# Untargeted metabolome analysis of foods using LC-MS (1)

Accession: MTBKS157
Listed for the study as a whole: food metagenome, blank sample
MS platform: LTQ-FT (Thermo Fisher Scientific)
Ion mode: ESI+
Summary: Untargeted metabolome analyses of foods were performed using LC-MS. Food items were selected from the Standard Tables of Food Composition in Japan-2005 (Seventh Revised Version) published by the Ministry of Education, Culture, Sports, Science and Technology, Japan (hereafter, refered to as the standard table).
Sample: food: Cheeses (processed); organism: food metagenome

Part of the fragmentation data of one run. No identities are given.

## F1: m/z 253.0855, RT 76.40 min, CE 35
150.955; 100 / 235.173; 58 / 225.094; 31 / 129.091; 15 / 217.174; 12
185.047; 10 / 199.177; 8 / 210.995; 8 / 108.952; 7 / 193.227; 7

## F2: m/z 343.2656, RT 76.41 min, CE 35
325.247; 100 / 307.247; 2

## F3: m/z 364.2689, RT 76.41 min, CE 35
346.298; 100 / 140.975; 93 / 337.406; 93 / 127.002; 34 / 231.267; 30
139.076; 22

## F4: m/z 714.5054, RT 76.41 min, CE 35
573.576; 100 / 524.615; 3 / 351.326; 2 / 625.318; 2

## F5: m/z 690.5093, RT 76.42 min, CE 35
549.531; 100 / 534.426; 10 / 599.615; 9 / 671.252; 7 / 246.297; 6
552.795; 3 / 611.993; 2

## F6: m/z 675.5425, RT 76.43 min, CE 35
657.458; 100 / 534.308; 68 / 357.335; 66 / 505.529; 61 / 344.382; 53
393.151; 53 / 513.168; 46 / 637.102; 46 / 621.239; 42 / 592.397; 41

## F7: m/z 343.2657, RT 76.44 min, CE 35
325.353; 100 / 307.321; 6 / 308.180; 3

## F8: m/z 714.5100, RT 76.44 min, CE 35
573.526; 100 / 643.704; 3 / 350.145; 3 / 696.329; 3 / 487.179; 3
311.072; 2

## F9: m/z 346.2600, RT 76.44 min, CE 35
328.234; 100 / 293.219; 39 / 212.861; 22 / 310.819; 21 / 269.067; 14
297.262; 11 / 331.371; 11 / 315.028; 10 / 284.780; 10 / 170.966; 8

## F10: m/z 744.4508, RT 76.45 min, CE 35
727.210; 100 / 602.605; 55 / 603.739; 20 / 427.009; 16 / 279.085; 14
726.433; 14 / 585.519; 12 / 551.418; 12 / 313.147; 10 / 491.514; 9

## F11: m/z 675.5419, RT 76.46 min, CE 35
645.721; 100 / 657.426; 33 / 447.493; 33 / 598.143; 25 / 496.350; 23
555.563; 19 / 329.947; 17 / 628.992; 17 / 587.696; 14 / 423.476; 12

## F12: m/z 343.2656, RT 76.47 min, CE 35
325.238; 100 / 307.183; 4

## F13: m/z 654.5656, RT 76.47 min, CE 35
549.612; 100 / 409.325; 87 / 355.398; 67 / 381.271; 17 / 637.564; 15
595.313; 10 / 327.129; 8 / 542.733; 7 / 483.955; 7 / 548.916; 6

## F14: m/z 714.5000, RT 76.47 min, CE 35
573.537; 100 / 696.697; 7 / 572.898; 5 / 626.975; 2

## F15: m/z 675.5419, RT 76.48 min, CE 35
535.638; 100 / 658.448; 55 / 510.321; 49 / 611.147; 38 / 389.300; 28
564.926; 28 / 561.497; 25 / 603.273; 16 / 369.963; 15 / 526.390; 15

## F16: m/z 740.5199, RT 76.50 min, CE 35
600.641; 100 / 599.914; 13 / 552.042; 2

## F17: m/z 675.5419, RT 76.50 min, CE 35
657.564; 100 / 643.423; 80 / 629.463; 38 / 472.912; 37 / 522.813; 29
587.843; 23 / 656.712; 23 / 615.806; 18 / 573.985; 17 / 391.484; 15

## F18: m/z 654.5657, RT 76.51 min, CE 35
409.402; 100 / 549.497; 70 / 355.319; 48 / 383.366; 39 / 381.365; 16
637.542; 16 / 265.255; 14 / 309.135; 8 / 622.512; 5 / 301.761; 4

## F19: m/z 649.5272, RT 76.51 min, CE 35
183.988; 100 / 568.848; 77 / 545.082; 73 / 632.684; 73 / 568.147; 58
604.413; 44 / 605.062; 40 / 562.599; 34 / 606.925; 32 / 509.385; 30

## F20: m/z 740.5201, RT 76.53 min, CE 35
599.543; 100

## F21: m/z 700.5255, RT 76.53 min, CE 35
364.371; 100 / 337.361; 27 / 682.513; 13 / 683.348; 11 / 266.326; 10
313.118; 2

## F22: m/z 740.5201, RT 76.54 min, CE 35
600.466; 100 / 599.514; 20

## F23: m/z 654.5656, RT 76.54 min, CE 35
549.456; 100 / 355.324; 77 / 409.347; 45 / 381.344; 23 / 383.339; 19
637.222; 13 / 636.200; 9 / 521.608; 4 / 411.360; 3 / 582.929; 3

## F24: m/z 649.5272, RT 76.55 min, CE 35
183.901; 100 / 568.878; 67 / 509.433; 48 / 593.260; 36 / 571.975; 30
247.019; 25 / 287.974; 25 / 185.154; 25 / 562.393; 19 / 532.781; 16

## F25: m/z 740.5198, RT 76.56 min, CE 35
599.526; 100

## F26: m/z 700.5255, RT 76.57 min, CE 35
364.304; 100 / 683.438; 11 / 682.738; 10 / 309.046; 4 / 266.266; 4
446.149; 4 / 596.285; 3 / 362.374; 2

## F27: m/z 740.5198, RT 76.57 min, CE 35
600.536; 100 / 599.728; 25

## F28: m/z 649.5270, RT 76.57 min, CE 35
509.581; 100 / 568.744; 72 / 183.990; 54 / 318.223; 25 / 246.943; 24
605.468; 22 / 582.765; 22 / 561.482; 16 / 632.471; 14 / 604.797; 13

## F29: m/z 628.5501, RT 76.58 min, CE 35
524.623; 100 / 355.363; 46 / 383.374; 40 / 356.354; 36 / 523.502; 33
384.469; 21 / 584.194; 6 / 475.355; 5 / 471.081; 4 / 611.507; 4

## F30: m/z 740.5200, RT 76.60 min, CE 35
599.588; 100
